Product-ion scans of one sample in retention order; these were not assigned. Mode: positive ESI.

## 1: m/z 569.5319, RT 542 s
strong (>30%): 569.5316
medium (5-30%): 508.5439 487.4827 473.3835 331.1255 317.2486 313.3003 312.2948 301.2927 299.2397 286.3086 252.3107 164.9854 155.1875 151.1088 141.1285 117.0513 81.0646

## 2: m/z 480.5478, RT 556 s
strong (>30%): 480.5492
medium (5-30%): 478.4391 478.3044 419.1973 407.9230 337.3065 306.1561 269.2413 257.1900 242.2887 194.1092 187.1438 186.0766 184.0682 154.1168 111.0815 101.0705 95.0883

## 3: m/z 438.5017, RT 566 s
strong (>30%): 438.5003
medium (5-30%): 409.4984 327.3018 278.1665 264.0995 260.2050 242.2740 240.0168 214.2622 205.1546 181.0912 179.1463 152.0533 151.0719 133.0986 107.0870 99.0582 81.0734

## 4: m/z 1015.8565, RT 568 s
strong (>30%): 497.3615 496.3559
medium (5-30%): 1015.8557 834.6274 726.5804 575.5867 517.2769 508.7225 508.5432 498.3583 496.2814 480.5588 435.3073 392.1868 365.1218 313.2679 184.0699 109.1000

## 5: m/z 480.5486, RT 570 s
strong (>30%): 480.5488
medium (5-30%): 466.4801 465.4803 265.1087 263.2380 244.2983 235.0722 228.2617 228.2257 184.1431 172.1156 167.0652 166.0928 164.9445 151.1455 151.0526 109.1023 99.0761

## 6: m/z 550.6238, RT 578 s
strong (>30%): 550.6234
medium (5-30%): 547.2761 545.5383 540.5229 537.5913 536.5726 509.5501 508.5474 293.2071 286.3044 280.2588 270.2793 240.0903 196.1750 149.0579 123.0533 118.0143 68.9734

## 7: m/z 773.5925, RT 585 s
strong (>30%): 184.0723
medium (5-30%): 770.5959 629.5479 505.3974 495.5631 494.5658 361.2961 355.0660 185.0764
weak (<5%): 771.4854 631.5510 628.5323 523.6083 305.9860 295.3118 184.1052 177.1724 127.1445

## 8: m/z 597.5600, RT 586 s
strong (>30%): 597.5599
medium (5-30%): 579.5554 551.0121 497.6016 403.3306 387.3320 382.1190 345.2777 313.2932 277.2685 253.2867 247.1270 215.1854 213.1287 172.8958 117.0808 117.0344 77.0026

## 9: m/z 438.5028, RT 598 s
strong (>30%): 438.5024
medium (5-30%): 405.3660 403.3481 352.2741 268.2644 242.2884 214.2521 149.0415 149.0218 147.1160 137.1333 137.0984 135.1171 133.1013 123.1001 110.0659 95.0809 85.0978

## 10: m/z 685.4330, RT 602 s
strong (>30%): 685.4285
medium (5-30%): 682.6689 664.4391 609.4094 608.3867 553.3309 552.3578 549.4841 403.3872 325.2730 280.3026 258.2848 230.1435 225.0772 181.0512 177.1618 165.1027 124.0788

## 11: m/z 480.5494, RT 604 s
strong (>30%): 480.5507
medium (5-30%): 461.4195 362.2796 349.1914 284.2929 275.2770 109.1044 99.1197 97.0956
weak (<5%): 477.5189 465.4635 463.4030 436.4914 426.1581 388.3590 333.3214 271.2549 147.1328

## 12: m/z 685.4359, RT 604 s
strong (>30%): 685.4331
medium (5-30%): 683.5905 609.3923 552.3241 531.6498 360.0336 325.2737 299.2846 285.0153 281.2557 265.1445 229.1247 223.0601 184.0677 181.0854 164.0065 101.0668 95.0886

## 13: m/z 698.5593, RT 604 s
strong (>30%): 327.1404 309.1361 253.0692 184.0721 181.0472
medium (5-30%): 695.6268 355.0680 310.1362 299.0584 254.0740 235.0585 209.0785 207.0679 191.0710 181.0804 179.1254 147.0798 134.8753

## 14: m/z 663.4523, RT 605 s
strong (>30%): 607.3908 552.3337 551.3262 523.4738 496.2744 495.2627 439.1987 264.2662
medium (5-30%): 660.5206 630.6185 626.5837 508.5825 495.3462 449.3006 336.1873 321.2065 285.1360 282.2744

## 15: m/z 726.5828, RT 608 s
strong (>30%): 686.4416 685.4316 253.0705 184.0726
medium (5-30%): 724.7737 687.4445 544.5075 523.4603 339.3029 265.2703 257.1232 189.1288 177.1115 146.9778 136.1176 135.1222 89.9021 86.0999

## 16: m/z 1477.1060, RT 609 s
strong (>30%): 761.5853 760.5836
medium (5-30%): 782.5683 762.5916 759.5760 758.5703 735.5589 734.5650 732.5571 184.0735
weak (<5%): 953.6339 817.3413 789.6030 732.7190 717.5118 706.5742 601.5265 549.4793

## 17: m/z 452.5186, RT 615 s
strong (>30%): 452.5182
medium (5-30%): 419.3868 345.3048 321.1453 297.2789 254.2831 250.0777 238.1234 234.9896 226.2428 226.0682 194.9868 178.9937 151.1477 121.0593 107.0808 101.0658 85.0993

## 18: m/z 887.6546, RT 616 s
strong (>30%): 887.6550 523.6025 522.5953 495.5696 494.5693 267.9999 184.0712
medium (5-30%): 885.7198 885.6598 628.5358 393.2545 381.1655 326.0909 325.0910 282.2794 243.2148 230.1393 105.0683

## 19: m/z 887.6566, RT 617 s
strong (>30%): 887.6547 884.6216 522.5938 494.5653
medium (5-30%): 885.7601 885.6013 884.7327 629.5789 603.2046 579.5268 325.1227 308.0778 284.0107 283.0146 280.0930 207.1224 206.8410 184.0721

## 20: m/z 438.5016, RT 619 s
strong (>30%): 438.4997
medium (5-30%): 406.3703 394.4028 387.4416 345.2122 293.1051 284.2849 256.2547 243.2455 242.2439 230.9933 214.2125 203.1775 201.0044 186.1827 139.1139 130.1610 107.0849

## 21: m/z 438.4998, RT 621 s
strong (>30%): 438.5008
medium (5-30%): 419.3784 405.3643 242.2844 228.2273 151.1501 149.0313
weak (<5%): 342.2787 340.3617 287.2742 272.0372 242.2494 197.1899 187.1491 181.9696 181.0082 120.0901 95.0825

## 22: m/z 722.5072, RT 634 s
strong (>30%): 685.4329 577.5148 184.0717
medium (5-30%): 720.6553 720.5816 718.8114 686.4326 664.4575 663.4515 608.4050 607.3885 579.5239 578.5234 551.3270 506.9004 495.2625 494.5667 111.1152

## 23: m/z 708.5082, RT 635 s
strong (>30%): 664.4523 663.4535 608.3877 607.3906 552.3295 551.3278 495.2643 184.0713
medium (5-30%): 706.5691 705.5118 665.4629 609.3993 551.9467 496.2672 494.5572 467.5279 282.2796 186.0771

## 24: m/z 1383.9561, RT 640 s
strong (>30%): 722.5129 721.5079
medium (5-30%): 723.5165
weak (<5%): 782.5639 780.5640 735.5756 725.5444 724.5205 722.3844 721.6024 721.2672 718.8162 718.5427 717.5125 577.4363 523.6024 522.6027 184.0734

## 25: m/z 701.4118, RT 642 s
strong (>30%): 701.4118 184.0724
medium (5-30%): 699.7496 699.5988 607.3828 605.5464 522.5965 494.5662 441.3144 372.1534 311.2879 309.1382 239.2360 199.1383 195.0860 185.0721 135.1192 99.8555

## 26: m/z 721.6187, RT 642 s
strong (>30%): 685.5398 664.5610 663.5526 608.4827 607.4833 578.6136 577.6053 552.4158 551.4108 495.3419 184.1005
medium (5-30%): 665.5610 609.4886 579.6171 576.5993 553.4195 496.3470 185.1034

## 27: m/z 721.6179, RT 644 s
strong (>30%): 685.5391 664.5591 663.5532 608.4880 607.4830 578.6064 577.6049 552.4150 551.4138 495.3406 184.0996
medium (5-30%): 721.6203 719.9258 718.9302 609.4878 553.4169 497.3484 496.3432

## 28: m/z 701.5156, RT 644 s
strong (>30%): 701.5155 184.0998
medium (5-30%): 605.6405 579.6468 563.6166 561.6040 522.6660 497.4753 444.4648 371.8188 300.9801 253.1125 181.0684 127.0946 124.1024 121.1240 109.1232 97.0796

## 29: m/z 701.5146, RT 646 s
strong (>30%): 701.5090 184.0994
medium (5-30%): 699.7376 663.5323 606.6607 522.6702 463.9979 418.4505 404.4142 375.2748 338.3289 297.3166 276.2751 253.1082 235.0949 205.1427 137.1581 135.1077

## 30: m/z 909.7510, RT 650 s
strong (>30%): 247.2030 124.1049
medium (5-30%): 906.8051 608.4885 381.2116 341.1746 323.1560 261.1090 249.2075 249.1746 248.2067 247.1749 246.2821 246.1820 245.1389 244.2629 165.8546 125.1078

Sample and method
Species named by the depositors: Pseudomonas aeruginosa group
MS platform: maXis
Material: sputum culture in artificial CF medium
Setting: pH 7.5
Project: WinCF pH Experiments
Tags: cystic fibrosis
